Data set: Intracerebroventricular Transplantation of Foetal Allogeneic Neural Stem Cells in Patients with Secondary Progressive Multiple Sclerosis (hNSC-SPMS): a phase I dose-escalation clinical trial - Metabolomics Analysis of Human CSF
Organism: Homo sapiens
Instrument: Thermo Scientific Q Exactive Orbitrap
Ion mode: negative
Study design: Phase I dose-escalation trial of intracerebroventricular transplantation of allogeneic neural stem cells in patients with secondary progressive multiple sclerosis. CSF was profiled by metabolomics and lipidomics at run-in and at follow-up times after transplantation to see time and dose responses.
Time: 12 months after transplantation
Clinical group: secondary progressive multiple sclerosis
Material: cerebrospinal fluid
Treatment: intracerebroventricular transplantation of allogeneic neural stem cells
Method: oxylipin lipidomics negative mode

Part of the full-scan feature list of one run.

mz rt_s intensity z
655.0666 350 1.1e5 1
581.1049 350 8.3e4 1
584.0470 350 5.2e4 -
238.6723 350 4.5e4 -
731.1210 350 4.5e4 -
641.0151 350 3.7e4 -
713.0551 351 3.9e4 1
699.0941 351 3.4e4 -
519.1034 351 3.5e5 1
657.1588 351 2.2e5 1
609.1534 351 2.8e4 -
465.3041 352 2.7e4 -
779.1161 353 2.1e5 1
171.0303 353 3.6e4 -
283.2642 353 1.0e5 -
148.0141 353 2.4e4 -
224.0314 353 1.1e5 -
773.2064 353 7.3e4 1
653.0869 354 2.9e5 1
719.1494 354 2.9e5 1
752.1944 354 1.2e5 1
767.2084 354 5.7e4 -
766.2085 354 5.5e4 -
567.0884 354 3.3e5 1
563.1294 354 8.8e4 1
768.1884 354 4.0e4 -
769.1865 354 3.6e4 -
579.1617 354 2.7e4 -
417.0715 354 2.2e4 -
234.0880 354 2.9e4 -
182.0351 354 2.4e4 -
771.1877 354 2.3e4 -
667.1418 355 9.3e4 1
713.1469 355 3.2e4 -
138.0185 355 2.6e4 -
113.0231 355 2.4e4 -
449.3125 355 6.6e4 -
727.1092 355 3.6e4 -
492.3619 357 2.6e4 -
767.5319 358 2.8e4 -
491.3593 358 7.4e4 -
618.4774 358 6.7e4 -
781.5476 359 4.4e4 -
795.5633 359 4.3e4 -
769.5477 360 3.9e4 -
129.0319 360 4.9e4 -
294.1460 361 2.4e4 -
180.0560 361 2.3e4 -
499.0900 361 2.2e4 -
239.0934 362 2.5e4 -
224.1036 362 2.3e4 -
253.1194 362 2.3e4 -
186.0413 362 2.3e4 -
228.0775 363 2.4e4 -
155.0896 363 2.4e4 -
196.1084 363 2.3e4 -
200.0460 365 2.5e4 -
143.0478 365 2.5e4 -
114.0741 366 2.4e4 -
140.0453 366 2.4e4 -
196.0720 366 2.3e4 -
208.0973 366 2.5e4 -
120.0272 367 2.4e4 -
150.0742 368 2.5e4 -
157.0860 369 2.5e4 -
275.1515 370 2.6e4 -
251.1401 370 2.3e4 -
254.1046 370 2.7e4 -
156.0194 370 2.5e4 -
174.0412 370 2.3e4 -
141.0296 372 2.6e4 -
122.0110 372 2.3e4 -
182.0352 372 2.5e4 -
463.2340 372 2.3e4 -
154.0275 373 2.3e4 -
240.0637 374 5.2e4 -
185.0714 374 2.5e4 -
205.0613 375 2.3e4 -
224.0314 376 6.8e4 -
185.0713 385 2.2e4 -
145.0586 385 2.5e4 -
224.0314 386 5.8e4 -
229.0728 392 2.3e4 -
161.0540 393 2.4e4 -
180.0561 393 2.3e4 -
205.0613 394 2.3e4 -
253.1195 395 2.4e4 -
191.0190 401 2.4e4 -
210.1243 402 2.5e4 -
196.1085 402 2.3e4 -
198.0415 403 2.2e4 -
265.1559 405 2.3e4 -
174.0413 405 2.3e4 -
223.0730 407 2.3e4 -
156.0194 409 2.4e4 -
182.0353 411 2.7e4 -
